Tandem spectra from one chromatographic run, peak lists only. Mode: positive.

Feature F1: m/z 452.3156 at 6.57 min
strong (>30%): 140.9608 184.0754 239.1473 256.8875 280.3017 281.3091 281.8925 298.3228 304.3392 312.8908 313.2078 325.0141 335.8597 352.8768 361.2932 365.1431 370.9197 374.9051 377.9246 382.4298 387.1653 388.9138 399.8138 409.3289 409.9452 426.2177 428.3445 434.2974

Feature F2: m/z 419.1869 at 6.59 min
strong (>30%): 334.8575 419.1850
medium (5-30%): 100.9959 103.0524 107.9644 124.9970 127.0390 136.0076 146.0628 149.1164 187.0304 189.0746 221.1145 297.9088 308.8580 310.3788 313.2113 319.1494 329.1930 337.1996 339.1230 340.9229 341.8606 344.8809 357.8251 370.0157 370.0424 417.3117

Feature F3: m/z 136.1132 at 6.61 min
strong (>30%): 93.0618 106.0674 116.9363 119.0679 120.0810 121.0899 133.9820 134.1018 136.1144
medium (5-30%): 105.0745 122.9428

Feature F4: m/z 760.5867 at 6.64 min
strong (>30%): 184.0742
medium (5-30%): 125.0014 146.9830 185.0759 195.0346 199.0968 274.0948 277.1345 308.3031 340.3058 410.3684 522.3664 538.7682 574.4854 597.7086 606.7389 607.8130 635.7207 638.7803 644.0222 644.7851 648.6873 661.5288 688.2941 720.3577 734.4528 757.5729 760.5901

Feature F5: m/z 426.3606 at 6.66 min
strong (>30%): 90.9733 95.0848 111.0844 129.1065 144.1019 156.9798 157.0496 181.0235 184.0700 222.9918 241.9129 255.1679 274.1739 302.0970 308.7191 313.2148 314.8759 319.2063 338.0407 339.2273 347.2244 350.8832 360.8470 376.8575 383.3878 392.8801 417.8282 426.3622

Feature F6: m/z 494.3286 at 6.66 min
strong (>30%): 240.1037 254.9200 281.1445 322.3195 353.3081 354.3142 369.0898 384.8388
medium (5-30%): 95.0867 104.1085 142.0285 220.9429 223.9944 288.9228 319.2383 323.3085 324.3220 350.8384 372.8510 374.3042 374.8396 381.3719 398.8792 402.1891 405.1039 434.8482 435.2253 446.8516

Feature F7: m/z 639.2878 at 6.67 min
strong (>30%): 158.9659 158.9985 203.0561 210.9704 215.0018 226.9500 249.1476 280.1276 294.0910 303.1391 305.1696 380.3815 433.2311 462.4264 477.2354 478.2054 495.2256 501.1843 514.8339 518.9424 524.8164 534.2552 540.7749 553.3008 566.8036 593.7593 637.2299 639.2903

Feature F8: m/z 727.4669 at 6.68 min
strong (>30%): 727.4670
medium (5-30%): 135.0021 193.9771 203.0561 227.1689 293.3031 337.2718 338.2762 339.2919 351.2039 363.2969 464.8090 477.2223 526.8062 545.5198 547.1665 586.8303 602.7453 611.2278 615.7629 628.4505 644.7446 666.4777 668.5189 669.4918 706.5313 715.1857 723.4912

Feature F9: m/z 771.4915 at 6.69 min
strong (>30%): 184.0738 771.5009
medium (5-30%): 133.0861 146.9825 185.0759 193.1962 198.0059 236.0979 306.0324 498.2658 563.5438 577.0221 598.4970 605.2887 618.7346 624.7391 629.5268 631.7627 635.7558 664.6909 695.7651 709.4907 710.5362 726.4974 727.1627 734.7333 768.5869 769.5794

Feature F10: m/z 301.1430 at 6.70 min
strong (>30%): 133.0965 136.9343 154.9420 172.9534 180.9458 181.0249 184.0754 192.9528 194.9079 203.9192 210.9612 212.1109 212.2384 212.9208 213.8856 220.9488 226.9050 228.9301 230.9358 234.9323 235.9419 250.9017 250.9509 252.9505 258.8914 260.9160 264.9077 271.9408

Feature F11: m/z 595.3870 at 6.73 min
strong (>30%): 595.3881
medium (5-30%): 104.1077 142.0593 392.8919 437.7540 442.8362 460.8279 461.8574 468.6916 472.0194 474.8558 480.8246 571.2662 575.7845
weak (<5%): 219.1332 280.2742 301.1396 391.0243 397.2353 413.8227 414.8557 452.8684 473.3304 527.2966 532.8117 553.2540 586.3497 592.5089

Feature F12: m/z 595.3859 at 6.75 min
strong (>30%): 595.3856
medium (5-30%): 104.1239 107.9686 140.1431 184.0673 299.6908 389.3025 398.8275 421.1993 442.3128 461.7975 467.8087 483.0178 526.2881 527.3453
weak (<5%): 280.9176 314.6782 353.7596 401.8100 472.7980 476.4488 477.2397 497.1602 506.8004 507.2127 535.2124 536.2120 540.2474

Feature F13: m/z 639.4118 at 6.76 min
strong (>30%): 639.4152
medium (5-30%): 140.1444 145.0279 173.1319 225.1427 275.1964 302.9901 303.1218 319.9748 339.2199 376.0350 390.8708 444.1103 457.0837 464.7661 471.2760 476.5443 494.8067 497.2401 510.0539 521.8116 531.8062 539.7341 560.7974 568.7764 571.7944 577.1799 587.2643

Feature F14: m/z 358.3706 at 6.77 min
strong (>30%): 358.3712
medium (5-30%): 106.0860 340.3589 341.3615
weak (<5%): 101.9522 102.0913 107.0894 125.0949 154.9417 162.9426 192.9639 194.0214 216.8999 234.8579 243.0937 254.8851 272.8934 290.9167 293.9920 296.3364 297.8928 298.8989 299.9079 314.3454 326.8753 342.3686 345.8870 356.3509

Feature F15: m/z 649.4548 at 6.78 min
strong (>30%): 649.4532
medium (5-30%): 103.0423 104.1090 176.9895 184.0781 240.9265 250.9982 271.2783 290.0402 319.1707 337.3604 357.0425 373.2000 396.8546 416.2757 419.1677 468.8295 469.2691 486.8082 487.5115 488.3116 491.1920 527.2219 536.7974 602.3154 608.2006 622.2147 629.3289

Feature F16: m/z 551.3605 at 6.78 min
strong (>30%): 551.3615
medium (5-30%): 184.0889 186.9188 208.0178 223.9617 229.1469 238.0345 325.2079 341.2279 349.1630 358.8197 394.8708 398.8434 410.9209 419.1840 426.1026 433.2436 442.4803 443.2572 444.0138 461.3742 468.7390 468.8467 506.8856 535.1756
weak (<5%): 223.0988 388.8864 461.2641

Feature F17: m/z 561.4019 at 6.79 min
strong (>30%): 561.4033
weak (<5%): 107.0894 129.1065 133.0805 135.0900 179.1193 195.0034 233.0984 251.1275 291.2277 307.9049 331.2327 340.2874 341.2316 354.8647 368.4515 416.9093 433.7615 442.0074 442.0659 442.5012 443.3431 461.8146 464.3500 508.7872 534.8073 539.2811 559.7781

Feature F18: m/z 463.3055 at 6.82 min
strong (>30%): 463.3065
medium (5-30%): 137.0540 156.0726 163.0162 193.1187 194.9345 199.0985 214.0806 228.0636 240.0314 279.1325 282.2468 292.9113 311.1823 328.9583 329.9011 330.9032 337.1571 337.3860 338.1761 343.1946 355.8627 364.9606 366.8640 368.8719 417.3361 431.3484 437.2045

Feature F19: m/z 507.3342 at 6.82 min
strong (>30%): 507.3341
medium (5-30%): 140.9585 176.9948 184.0835 216.0800 220.9399 233.1166 286.0006 307.1510 312.8838 330.8091 339.0330 354.8685 370.8890 384.1715 394.8391 404.8997 406.1942 412.8880 426.8219 429.4656 438.0205 445.2770 454.8059 462.1953 463.2699 504.3315 505.3499

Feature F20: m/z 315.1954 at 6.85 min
strong (>30%): 123.0797 127.8860 136.9306 143.0740 161.0276 170.9626 221.9172 224.0510 224.9068 228.9223 230.9309 232.8796 232.9338 233.0862 233.9043 242.8703 242.9232 243.8607 250.9446 253.9003 256.9322 259.9236 281.0711 288.7097 296.3307 296.9203 298.9300 311.9024

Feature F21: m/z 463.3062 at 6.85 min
strong (>30%): 352.8792 401.1719 463.3063
medium (5-30%): 180.9592 237.1541 278.9098 281.8925 282.2869 292.2951 296.8963 298.9918 301.2018 307.8420 319.2312 330.7114 357.8703 359.8459 388.8864 390.3556 406.8563 415.1679 416.8484 421.3709 431.2533 434.2093 447.2993 451.1970 458.2589

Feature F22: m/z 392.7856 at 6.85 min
strong (>30%): 93.0772 184.9838 239.1381 240.0314 240.0900 256.9099 291.8564 295.2003 301.8653 315.8726 318.8886 321.2197 330.9267 331.2038 337.2215 338.2163 339.2265 347.1725 360.7487 362.2699 383.2943
medium (5-30%): 149.0283 228.9813 293.8590 310.9050 324.2467 328.8789 337.1960

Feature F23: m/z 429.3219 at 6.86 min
strong (>30%): 429.3228
medium (5-30%): 324.3297
weak (<5%): 97.0648 136.9283 139.0721 144.9800 174.1527 256.9928 261.1329 275.0775 276.8860 277.8904 293.9102 295.1910 298.2810 303.1772 308.8835 310.9138 313.2088 331.2092 331.8270 332.3239 334.8676 339.2185 349.8178 358.8725 379.3226 386.9030

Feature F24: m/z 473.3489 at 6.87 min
strong (>30%): 473.3493
medium (5-30%): 207.1376 259.0388 270.3154 278.0198 289.1630 300.8979 300.9807 305.1610 331.2219 343.1939 354.8272 357.8665 359.8761 361.0890 361.2516 375.8481 379.1675 379.8538 382.9710 403.1395 403.1955 405.2722 409.3450 413.8672 415.9509 460.8913 471.2458

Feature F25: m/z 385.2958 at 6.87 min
strong (>30%): 385.2971
medium (5-30%): 124.9947 163.0162 198.9760 202.9285 212.0211 217.1051 224.9128 236.9273 271.3275 284.3001 285.1833 288.8653 288.8904 293.1736 311.8883 312.9155 313.2042 314.2124 315.1338 317.3600 320.8868 323.8956 324.9208 331.2074 332.9046 335.3821 378.8576

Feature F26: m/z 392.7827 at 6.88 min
strong (>30%): 104.1056 140.1421 149.0338 227.0999 258.9203 270.2892 292.9026 315.1939 320.2027 321.8858 327.2028 336.2610 336.8890 337.2152 337.3787 339.1503 339.2309 340.2397 340.8604 345.8980 351.8718 355.1422 360.8281 361.0134 363.3351 365.9117 372.2742 377.9114

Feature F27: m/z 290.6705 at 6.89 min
strong (>30%): 112.9887 125.0059 147.8989 152.9638 158.0440 170.0141 180.9351 184.0727 184.9459 185.0759 193.9660 197.0129 210.9560 212.0095 227.8924 229.0174 234.9159 235.9328 236.9794 242.9293 246.9347 251.9134 255.0090 259.9300 268.2970 270.9178 272.2035 289.1698

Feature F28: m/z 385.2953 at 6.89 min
strong (>30%): 385.2948
medium (5-30%): 109.1048 139.0792 206.9274 209.0122 212.7868 219.1067 222.9353 251.0076 252.1535 265.1443 268.3038 269.3097 284.2968 288.2128 294.1627 296.0533 296.8772 299.9113 302.8620 303.1980 318.8686 324.3302 327.8799 332.8937 357.1742 360.2650 366.2125

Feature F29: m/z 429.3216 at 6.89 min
strong (>30%): 174.1483 325.3243 429.3223
medium (5-30%): 117.1129 162.9476 163.9960 207.9863 240.0654 268.1634 272.8869 293.1839 294.9052 296.8620 299.1949 300.9013 312.8873 313.2007 314.2018 323.3836 324.3243 327.8835 332.2240 332.8756 338.2200 340.8972 365.2001 397.7988 399.8496

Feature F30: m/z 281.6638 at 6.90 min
strong (>30%): 112.9913 121.1027 136.9337 139.0276 143.9953 184.0749 192.9590 210.9682 218.9476 256.9641 269.9247
medium (5-30%): 105.1091 109.1063 134.9258 142.0166 145.0040 154.9368 173.1355 180.9589 183.0643 200.9411 202.9087 218.9094 222.8818 244.9217 253.9074 260.9187 268.1699

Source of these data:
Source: Homo sapiens
Mass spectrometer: maXis
Sample: extract: ethyl acetate then methanol; material: sputum; clinical group: cystic fibrosis; method: maXis qTOF, positive mode
Title: 4y longitudinal
Tags: cystic fibrosis, sputum
MassIVE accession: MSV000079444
